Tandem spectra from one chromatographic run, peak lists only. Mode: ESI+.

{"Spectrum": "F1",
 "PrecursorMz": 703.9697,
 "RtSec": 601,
 "msms": [[365.142,999],[149.098,554],[293.143,268],[133.087,236],[249.115,223],[366.144,220],[563.511,183],[513.398,156],[144.078,153],[166.094,144],[89.061,142],[177.115,136],[557.425,132],[99.044,122],[184.075,117],[699.384,113],[165.092,86],[514.403,79],[247.102,76],[188.108,70],[221.143,63],[250.119,60],[189.132,52],[657.368,49],[480.270,48],[564.517,45],[254.146,45],[210.120,44],[163.116,44],[479.250,43],[558.425,40],[701.388,39],[117.092,37],[113.061,36],[313.275,36],[613.351,36]]}

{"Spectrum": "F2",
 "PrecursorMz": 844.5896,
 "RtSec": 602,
 "msms": [[844.592,999],[563.384,72],[447.296,55],[679.467,53],[186.126,51],[117.092,49],[505.341,49],[175.136,49],[389.256,48],[621.427,47],[795.548,37],[737.505,35],[157.105,32],[215.148,28],[233.178,28],[680.469,24],[564.386,23],[622.427,22],[157.124,20],[313.202,17],[738.516,16],[99.080,16],[331.213,16],[390.258,16],[506.344,15],[371.244,14],[87.046,13],[503.326,13],[291.218,13],[115.076,12],[244.171,12],[796.560,12],[302.212,12],[273.190,11],[448.299,11],[797.562,9]]}

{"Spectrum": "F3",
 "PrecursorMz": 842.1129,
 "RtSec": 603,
 "msms": [[505.339,999],[563.382,980],[621.422,953],[175.135,895],[447.298,888],[117.092,821],[679.467,743],[737.511,682],[389.255,607],[186.126,519],[795.555,492],[157.107,443],[157.122,440],[233.176,423],[215.150,415],[564.391,312],[622.426,280],[506.345,278],[738.511,252],[313.202,250],[273.193,232],[796.552,232],[115.076,230],[99.081,229],[331.217,229],[680.466,227],[291.220,224],[448.301,209],[244.168,201],[445.284,182],[87.045,157],[619.411,148],[677.450,136],[503.325,132],[387.236,131],[390.260,131]]}

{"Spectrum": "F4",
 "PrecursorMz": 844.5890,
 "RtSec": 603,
 "msms": [[844.586,999],[447.296,70],[563.379,66],[621.421,60],[679.464,59],[505.337,57],[389.254,50],[117.092,49],[175.134,44],[737.504,39],[795.549,37],[157.105,37],[186.126,37],[157.121,35],[244.168,28],[99.081,28],[233.176,28],[564.383,23],[622.428,22],[506.344,21],[796.554,20],[738.510,18],[313.199,17],[273.189,17],[115.076,17],[680.469,17],[215.146,16],[331.212,15],[390.254,14],[448.297,12],[302.210,12],[371.240,11],[503.319,10],[445.276,10],[87.045,10],[793.531,9]]}

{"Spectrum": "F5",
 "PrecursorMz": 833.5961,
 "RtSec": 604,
 "msms": [[117.092,999],[175.134,949],[447.295,887],[505.337,819],[389.252,747],[621.422,740],[737.508,649],[679.463,632],[563.378,623],[233.176,526],[115.076,486],[186.126,474],[157.105,468],[830.064,452],[157.122,435],[795.546,424],[99.081,310],[738.503,296],[830.568,269],[215.148,266],[331.214,251],[313.200,244],[448.298,233],[680.466,218],[564.381,211],[506.340,206],[622.427,205],[503.322,204],[796.548,190],[829.563,180],[831.065,180],[561.364,178],[445.285,162],[87.045,159],[390.257,159],[371.243,152]]}

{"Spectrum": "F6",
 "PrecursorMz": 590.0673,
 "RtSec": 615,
 "msms": [[590.066,999],[249.062,76],[174.072,75],[203.095,68],[232.114,67],[505.333,57],[447.289,46],[563.375,46],[117.091,42],[175.070,42],[155.077,39],[247.047,34],[307.105,33],[261.133,32],[539.273,28],[209.029,28],[251.056,27],[365.144,27],[371.241,24],[409.270,23],[175.133,23],[423.193,22],[204.091,22],[467.306,22],[233.115,22],[506.342,21],[389.253,20],[351.223,20],[309.105,19],[481.233,19],[347.134,18],[525.352,17]]}

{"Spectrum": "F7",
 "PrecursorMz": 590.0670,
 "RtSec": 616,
 "msms": [[590.067,999],[174.072,115],[203.094,84],[447.295,78],[204.091,70],[389.253,66],[232.114,65],[563.377,64],[249.062,61],[261.135,57],[307.106,52],[505.335,51],[233.114,45],[175.071,42],[365.148,42],[117.091,39],[438.289,37],[423.189,35],[331.208,33],[247.048,32],[209.031,31],[409.769,30],[539.268,27],[251.060,27],[313.199,27],[496.329,25],[467.312,24],[155.079,24],[564.378,23],[467.812,23],[175.134,23],[305.087,22],[380.249,20],[289.095,19]]}

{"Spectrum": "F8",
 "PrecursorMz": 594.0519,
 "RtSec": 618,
 "msms": [[590.735,999],[591.070,684],[590.402,301],[174.072,298],[365.145,198],[591.405,198],[563.379,191],[249.063,167],[307.105,164],[232.115,138],[247.047,133],[203.095,133],[505.336,128],[209.031,110],[447.292,108],[481.235,103],[207.017,96],[309.105,84],[423.187,80],[539.273,73],[289.094,71],[117.091,67],[211.029,61],[483.226,61],[251.054,60],[155.080,55],[389.250,54],[183.077,53],[590.069,52],[305.088,49],[506.332,47],[252.063,46],[261.134,44],[367.137,44],[115.076,44],[290.158,42]]}

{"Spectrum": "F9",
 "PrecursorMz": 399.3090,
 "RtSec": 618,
 "msms": [[399.308,999],[396.422,189],[397.293,43],[397.432,41],[163.074,36]]}

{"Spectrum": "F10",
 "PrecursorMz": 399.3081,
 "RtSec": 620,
 "msms": [[399.310,999],[396.420,126],[397.424,83],[397.298,55],[115.965,37],[117.960,37]]}

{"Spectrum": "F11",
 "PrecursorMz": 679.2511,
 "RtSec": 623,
 "msms": [[365.137,999],[337.106,490],[366.141,224],[338.108,106],[367.144,32]]}

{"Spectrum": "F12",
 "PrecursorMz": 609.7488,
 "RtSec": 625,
 "msms": [[609.748,999],[232.115,79],[447.296,74],[505.336,73],[389.250,68],[117.091,65],[174.073,58],[563.375,58],[365.144,54],[467.308,54],[438.289,52],[247.045,44],[597.312,43],[204.090,35],[175.069,35],[233.114,34],[409.266,33],[249.061,33],[525.357,33],[307.108,32],[175.133,32],[203.088,31],[290.155,30],[313.201,30],[423.190,28],[209.033,27],[554.873,27],[496.332,27],[154.059,26],[539.273,26],[305.095,25],[233.173,25],[115.074,23],[506.331,23],[503.316,23],[99.081,23]]}

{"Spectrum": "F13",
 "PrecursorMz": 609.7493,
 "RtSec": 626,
 "msms": [[609.751,999],[232.113,146],[174.074,138],[307.104,134],[203.094,133],[249.062,117],[447.293,117],[233.112,116],[539.272,114],[204.090,97],[505.337,96],[117.090,89],[261.136,89],[155.079,83],[563.373,81],[423.192,79],[365.142,73],[175.072,71],[481.228,68],[389.254,64],[438.289,62],[247.047,57],[251.057,55],[541.268,55],[290.158,53],[597.304,50],[262.133,50],[209.030,45],[309.103,44],[409.266,40],[207.017,40],[191.020,40],[115.074,39]]}

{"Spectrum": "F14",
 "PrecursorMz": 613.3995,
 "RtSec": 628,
 "msms": [[610.085,999],[174.072,652],[203.093,573],[249.063,492],[307.104,469],[609.750,414],[365.145,394],[610.418,380],[232.114,363],[447.293,353],[563.375,306],[209.034,303],[247.048,274],[505.332,254],[539.272,252],[423.186,226],[597.311,220],[175.069,217],[389.254,208],[481.231,204],[347.139,196],[262.134,178],[305.090,176],[610.754,167],[155.081,163],[309.103,144],[610.364,142],[290.155,138],[183.077,137],[117.091,134],[289.095,134],[251.060,130],[541.264,129],[331.208,125],[599.318,124],[483.226,123]]}

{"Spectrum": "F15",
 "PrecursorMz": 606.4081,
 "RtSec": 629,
 "msms": [[203.093,999],[174.072,898],[232.113,637],[249.062,486],[175.071,421],[261.134,370],[447.294,352],[307.103,309],[204.091,307],[155.079,299],[233.115,293],[505.335,284],[539.270,280],[563.372,261],[290.154,255],[99.081,254],[380.246,239],[438.283,225],[351.224,224],[389.253,224],[423.184,223],[175.134,215],[262.130,215],[251.058,209],[331.205,199],[496.831,199],[117.090,194],[115.076,177],[481.227,171],[380.747,167],[467.813,166],[209.030,161],[438.792,156],[365.141,155],[599.315,155],[233.178,152]]}

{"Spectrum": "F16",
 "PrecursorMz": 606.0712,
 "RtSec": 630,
 "msms": [[174.072,999],[232.115,997],[447.290,872],[203.092,778],[505.335,752],[155.079,684],[389.250,644],[117.091,545],[563.376,545],[438.290,534],[175.071,484],[409.264,480],[204.094,471],[233.112,455],[175.135,438],[249.062,424],[467.311,371],[380.250,357],[448.299,328],[262.133,323],[467.814,311],[233.176,299],[409.769,291],[597.316,291],[186.123,285],[261.138,279],[365.142,277],[157.104,269],[496.332,256],[115.075,247],[290.155,240],[481.239,227],[554.881,223],[313.199,221],[371.244,217]]}

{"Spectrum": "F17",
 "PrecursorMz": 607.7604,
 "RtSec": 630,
 "msms": [[203.094,999],[232.113,909],[174.073,904],[447.293,822],[175.070,605],[505.336,518],[389.253,490],[117.091,480],[249.061,470],[155.078,435],[204.092,435],[261.133,373],[438.292,361],[313.202,360],[563.378,357],[409.273,342],[467.311,313],[290.156,305],[233.110,300],[539.276,296],[423.194,282],[262.133,262],[365.148,262],[175.131,256],[564.381,237],[307.107,231],[247.046,217],[448.297,215],[481.236,208],[525.351,207],[371.238,205],[380.247,195],[115.074,181],[183.079,172]]}

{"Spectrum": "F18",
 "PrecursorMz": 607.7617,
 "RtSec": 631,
 "msms": [[174.072,999],[203.093,610],[249.061,506],[447.291,499],[563.375,467],[232.114,458],[117.090,445],[175.070,388],[505.333,335],[389.252,328],[261.135,306],[155.079,287],[233.111,282],[448.300,275],[467.305,268],[539.274,252],[307.105,251],[438.288,229],[175.134,218],[154.055,211],[423.186,210],[496.325,203],[409.272,202],[161.081,189],[186.125,189],[481.231,184],[331.206,183],[380.242,177],[99.080,170],[371.244,170],[262.134,161],[247.047,158],[365.149,158]]}

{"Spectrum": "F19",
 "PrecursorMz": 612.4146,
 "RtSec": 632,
 "msms": [[609.414,999],[609.749,920],[610.084,557],[610.419,248],[174.070,91],[447.289,83],[249.061,78],[247.049,70],[505.335,70],[563.375,69],[203.092,64],[610.749,62],[307.106,61],[232.115,48],[423.191,47],[261.134,47],[389.251,44],[597.309,39],[564.377,39],[99.080,37],[204.090,37],[481.229,36],[425.185,36],[175.072,35],[305.090,35],[539.270,31],[365.141,31],[251.062,30],[233.109,29],[191.027,28],[155.079,28],[211.026,28],[262.135,27],[209.032,26],[599.309,25],[289.096,24]]}

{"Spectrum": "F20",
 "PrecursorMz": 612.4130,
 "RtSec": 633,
 "msms": [[609.413,999],[609.748,920],[610.083,502],[610.419,260],[203.092,82],[249.065,65],[610.753,64],[365.147,64],[447.291,56],[209.030,55],[423.190,50],[117.091,49],[247.045,49],[505.341,48],[307.102,47],[155.079,47],[597.310,46],[539.275,44],[174.074,42],[233.113,41],[232.115,39],[563.376,38],[204.090,35],[609.306,33],[389.251,32],[481.234,31],[211.029,31],[191.021,27],[183.079,27],[157.121,26],[305.090,25],[331.208,24],[249.042,23],[175.131,21],[609.626,21],[99.080,21]]}

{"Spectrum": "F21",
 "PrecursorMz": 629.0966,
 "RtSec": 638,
 "msms": [[629.097,999],[505.333,111],[621.415,85],[389.250,81],[447.290,77],[563.378,69],[174.073,50],[380.246,46],[331.210,45],[467.312,44],[232.115,41],[99.080,41],[117.090,40],[186.125,38],[175.133,38],[438.291,38],[496.329,37],[622.426,37],[203.094,34],[233.113,34],[175.071,31],[371.245,30],[564.377,30],[290.155,30],[525.351,29],[155.080,29],[261.139,28],[247.050,28],[409.766,27],[481.232,27],[409.267,26],[525.857,25],[438.786,25],[380.748,25],[390.253,25],[157.121,24]]}

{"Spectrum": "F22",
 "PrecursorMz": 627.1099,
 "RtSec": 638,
 "msms": [[624.032,999],[389.252,511],[447.296,469],[174.073,412],[621.420,408],[409.264,314],[117.091,313],[505.339,310],[438.290,286],[563.373,265],[175.133,253],[232.113,248],[625.032,221],[203.093,220],[438.790,201],[467.309,201],[496.327,200],[380.247,197],[564.381,195],[487.330,180],[623.027,176],[313.199,166],[157.104,164],[371.242,155],[233.113,150],[157.121,142],[448.298,141],[506.333,141],[496.829,136],[423.193,130],[622.421,123],[155.077,122],[542.012,118],[539.268,117],[249.061,117],[365.145,114]]}

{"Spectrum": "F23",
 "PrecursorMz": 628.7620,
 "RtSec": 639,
 "msms": [[628.762,999],[447.293,118],[505.333,95],[563.379,87],[621.418,83],[232.114,79],[203.093,77],[174.072,71],[389.252,66],[155.079,53],[249.063,48],[409.266,45],[380.248,44],[438.287,42],[467.311,42],[117.091,40],[175.133,39],[564.380,36],[438.794,34],[554.375,32],[525.348,30],[539.273,28],[622.426,27],[154.057,27],[496.331,27],[307.103,27],[371.242,27],[313.198,27],[186.123,27],[233.175,26],[481.232,26],[380.748,26],[342.227,26],[448.297,25],[157.107,25],[247.050,25]]}

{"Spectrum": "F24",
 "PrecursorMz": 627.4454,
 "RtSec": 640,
 "msms": [[624.033,999],[447.293,996],[389.250,759],[505.337,739],[621.419,723],[203.094,720],[175.133,661],[232.113,658],[174.074,606],[467.313,486],[155.079,484],[249.064,466],[563.379,462],[351.229,450],[438.289,402],[117.092,400],[496.332,377],[331.212,371],[247.050,338],[261.134,320],[622.417,306],[539.270,288],[380.247,286],[448.290,273],[313.198,270],[467.810,267],[409.274,258],[564.382,256],[390.255,251],[233.114,250],[204.093,247],[186.125,243],[307.107,234],[262.131,224],[496.836,223],[525.349,221]]}

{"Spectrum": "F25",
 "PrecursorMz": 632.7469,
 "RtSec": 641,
 "msms": [[629.430,999],[629.765,782],[629.098,587],[630.100,250],[249.063,162],[203.094,158],[621.417,140],[307.105,126],[247.046,102],[232.114,100],[563.377,98],[365.146,97],[209.031,92],[505.333,87],[174.073,84],[481.228,82],[539.273,82],[447.289,79],[155.079,75],[423.189,74],[261.135,71],[630.437,70],[389.253,67],[251.060,63],[305.087,62],[597.315,62],[204.089,62],[99.082,58],[117.092,57],[290.157,56],[622.421,54],[289.093,51],[175.070,50],[628.763,48],[309.097,46],[363.133,46]]}

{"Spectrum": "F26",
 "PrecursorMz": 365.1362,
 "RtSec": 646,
 "msms": [[365.136,999],[243.100,116]]}

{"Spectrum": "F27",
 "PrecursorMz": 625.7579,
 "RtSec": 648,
 "msms": [[623.032,999],[622.029,962],[624.035,182],[540.006,143],[541.011,94],[505.334,66],[447.294,62],[477.988,61],[558.017,58],[621.417,52],[117.092,49],[393.972,45],[232.115,44],[389.252,43],[563.379,39],[409.267,38],[413.978,37],[438.287,37],[455.988,34],[475.991,33],[174.072,32],[467.316,30],[371.243,30],[559.029,29],[478.990,29],[448.301,28],[249.064,26],[415.973,26],[351.964,24],[331.952,23],[496.329,23],[175.132,23],[622.423,22],[203.095,22],[476.991,22],[380.248,22]]}

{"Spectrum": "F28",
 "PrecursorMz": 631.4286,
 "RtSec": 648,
 "msms": [[629.096,999],[628.763,807],[629.431,560],[629.766,197],[174.071,55],[563.376,43],[249.060,43],[365.147,43],[505.333,42],[447.290,41],[621.421,39],[232.115,37],[203.094,35],[481.232,34],[539.277,31],[209.033,31],[175.069,28],[175.135,26],[629.360,26],[261.136,26],[99.079,26],[307.111,26],[247.049,26],[597.317,26],[622.426,26],[423.186,24],[628.640,22]]}

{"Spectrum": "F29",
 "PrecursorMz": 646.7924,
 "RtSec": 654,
 "msms": [[447.294,999],[337.106,926],[621.417,728],[117.090,586],[563.375,517],[389.253,483],[505.334,480],[438.290,479],[409.271,431],[467.314,393],[380.252,391],[467.810,343],[203.092,341],[157.105,336],[174.073,312],[186.124,302],[99.081,300],[496.327,297],[409.766,292],[438.789,287],[87.043,281],[232.115,275],[351.226,263],[331.211,255],[622.419,249],[261.136,248],[157.121,236],[313.203,222],[175.072,211],[175.134,197],[233.175,190],[564.385,186],[155.081,182],[371.240,178],[525.359,169],[244.171,164]]}

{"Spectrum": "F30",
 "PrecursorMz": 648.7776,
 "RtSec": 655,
 "msms": [[648.778,999],[337.105,349],[447.292,180],[563.380,153],[505.338,118],[621.420,114],[380.248,112],[438.292,109],[409.269,108],[389.252,105],[117.092,102],[232.113,90],[525.352,80],[174.072,76],[175.133,75],[467.312,70],[313.198,69],[496.332,63],[409.769,60],[157.104,60],[467.809,59],[331.211,58],[496.834,57],[261.136,56],[342.220,55],[233.176,54],[186.126,53],[249.065,52],[338.112,51],[99.081,51],[438.789,50],[351.222,50],[622.417,49],[155.079,49],[554.373,49],[371.243,47]]}

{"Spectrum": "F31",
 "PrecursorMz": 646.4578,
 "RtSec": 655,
 "msms": [[447.292,999],[389.252,879],[505.331,871],[621.420,827],[563.379,642],[117.090,609],[409.267,600],[467.310,588],[174.071,550],[438.288,502],[232.113,471],[496.329,453],[380.249,445],[337.105,403],[203.094,394],[175.133,383],[331.209,336],[261.137,325],[380.749,316],[506.335,310],[351.225,275],[157.104,268],[409.770,253],[186.127,251],[467.808,239],[313.199,238],[233.174,236],[155.077,230],[290.158,227],[622.430,217],[371.240,211],[525.353,209],[99.079,206],[448.297,201],[157.121,197],[564.379,192]]}

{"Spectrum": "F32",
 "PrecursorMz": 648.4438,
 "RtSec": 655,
 "msms": [[648.444,999],[337.105,146],[621.419,114],[505.335,84],[447.291,80],[389.251,78],[117.091,66],[563.378,65],[409.266,64],[438.290,61],[232.114,57],[467.812,52],[380.248,46],[186.123,46],[467.313,45],[203.094,42],[496.332,41],[175.133,39],[313.199,37],[331.212,32],[115.076,31],[174.072,31],[564.384,31],[506.338,30],[622.423,30],[157.104,30],[554.374,30],[351.224,29],[342.223,29],[438.791,28],[525.855,28],[338.111,26],[525.352,26],[290.157,25],[380.751,25],[99.080,25]]}

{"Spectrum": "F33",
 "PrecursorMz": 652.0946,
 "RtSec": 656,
 "msms": [[648.778,999],[648.445,696],[649.112,612],[337.106,307],[649.448,158],[174.072,149],[232.115,105],[621.419,90],[249.065,85],[203.093,83],[261.138,81],[365.147,73],[447.294,70],[597.314,70],[563.376,69],[307.105,67],[648.109,65],[481.232,59],[338.110,58],[247.049,54],[539.270,49],[505.338,49],[209.033,49],[233.114,48],[117.091,47],[423.192,46],[649.790,46],[99.080,45],[347.135,41],[175.071,39],[622.422,38],[290.158,36],[309.105,34],[251.059,33],[363.135,33],[305.087,33]]}

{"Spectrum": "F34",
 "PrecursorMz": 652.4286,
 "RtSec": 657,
 "msms": [[649.112,999],[337.104,938],[648.777,919],[649.446,430],[174.071,321],[249.060,280],[232.116,270],[203.093,269],[365.146,222],[505.332,220],[621.419,214],[261.135,180],[307.103,166],[338.112,157],[247.045,149],[597.312,146],[563.378,145],[209.032,144],[155.080,139],[649.779,138],[481.236,120],[423.187,119],[648.441,116],[175.069,114],[251.060,108],[211.027,108],[389.253,106],[447.285,97],[539.280,95],[204.090,92],[207.018,86],[175.133,84],[117.092,84],[289.095,84],[483.224,80],[191.020,79]]}

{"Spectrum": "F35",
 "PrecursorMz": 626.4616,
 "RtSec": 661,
 "msms": [[623.031,999],[624.035,318],[541.010,112],[175.134,75],[559.021,58],[117.092,56],[622.942,49],[478.990,48],[393.967,42],[108.087,39],[622.030,35],[99.080,34],[542.016,34],[87.046,28],[157.121,27],[233.173,23]]}

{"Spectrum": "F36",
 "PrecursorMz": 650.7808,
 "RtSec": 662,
 "msms": [[648.444,999],[648.110,798],[648.779,572],[649.112,226],[337.105,215],[174.073,53],[249.063,45],[232.113,44],[563.376,40],[338.107,38],[621.419,36],[261.135,33],[247.045,31],[365.146,31],[539.270,30],[307.106,30],[117.092,29],[505.335,28],[203.094,26],[648.028,24],[209.031,23],[155.077,22],[99.082,22],[597.307,22],[423.187,21]]}

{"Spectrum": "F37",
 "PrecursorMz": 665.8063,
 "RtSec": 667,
 "msms": [[389.252,999],[447.292,859],[175.132,856],[380.248,817],[505.339,811],[621.425,777],[409.266,663],[563.375,658],[467.309,647],[438.286,526],[117.091,518],[232.114,502],[409.769,489],[445.280,470],[99.081,462],[233.178,455],[496.332,441],[448.301,423],[663.469,423],[157.122,402],[331.215,399],[622.426,365],[467.811,351],[174.074,341],[506.338,325],[496.832,317],[203.092,307],[561.373,304],[564.377,283],[115.074,267],[155.080,264],[387.242,262],[525.349,251],[313.200,248],[380.744,248],[496.287,248]]}

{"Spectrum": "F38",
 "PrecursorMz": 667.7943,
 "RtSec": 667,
 "msms": [[667.791,999],[447.293,164],[409.270,120],[621.423,110],[505.332,109],[438.293,87],[563.370,83],[117.091,72],[525.356,71],[467.308,70],[186.124,69],[496.328,58],[380.248,51],[503.316,51],[233.176,50],[554.869,48],[438.788,47],[622.410,45],[351.225,43],[291.213,41],[157.123,40],[371.236,39],[174.072,39],[389.247,39],[331.210,37],[290.152,36],[448.300,36],[313.199,35],[175.073,35],[554.370,34],[175.133,34],[603.402,34],[564.377,32],[157.108,31],[429.279,31],[496.829,30]]}

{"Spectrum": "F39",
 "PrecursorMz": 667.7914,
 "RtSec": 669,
 "msms": [[667.793,999],[447.297,123],[505.336,101],[621.417,84],[389.253,81],[117.091,68],[409.269,64],[563.372,61],[438.288,60],[467.312,54],[313.199,51],[525.351,48],[380.250,47],[496.830,47],[371.243,47],[233.175,44],[232.114,44],[438.791,38],[261.133,38],[175.132,37],[622.421,36],[290.154,36],[409.769,35],[564.376,35],[186.125,34],[174.073,32],[115.075,31],[429.285,30],[351.228,29],[506.343,29],[448.296,29],[583.396,28],[554.874,27],[496.334,27],[539.278,27],[503.326,26]]}

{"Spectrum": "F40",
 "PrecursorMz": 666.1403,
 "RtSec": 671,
 "msms": [[447.292,999],[389.253,967],[621.421,808],[563.377,735],[505.337,732],[438.291,696],[409.268,617],[117.090,614],[467.312,510],[438.789,507],[496.330,501],[380.247,467],[175.133,410],[203.093,406],[157.123,386],[99.081,374],[157.103,352],[232.114,341],[448.293,331],[174.075,312],[331.209,306],[186.127,304],[313.199,297],[467.813,294],[233.176,289],[380.752,280],[496.829,277],[155.080,252],[115.075,248],[564.378,244],[371.243,228],[87.047,220],[351.728,218],[539.280,211],[525.349,206],[445.274,199]]}

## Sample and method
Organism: Homo sapiens
Acquired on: maXis
Preparation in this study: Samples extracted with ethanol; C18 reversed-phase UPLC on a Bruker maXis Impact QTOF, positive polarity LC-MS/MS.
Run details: clinical group: healthy late preterm infant; method: C18 RP-UPLC maXis Impact positive mode; material: feces
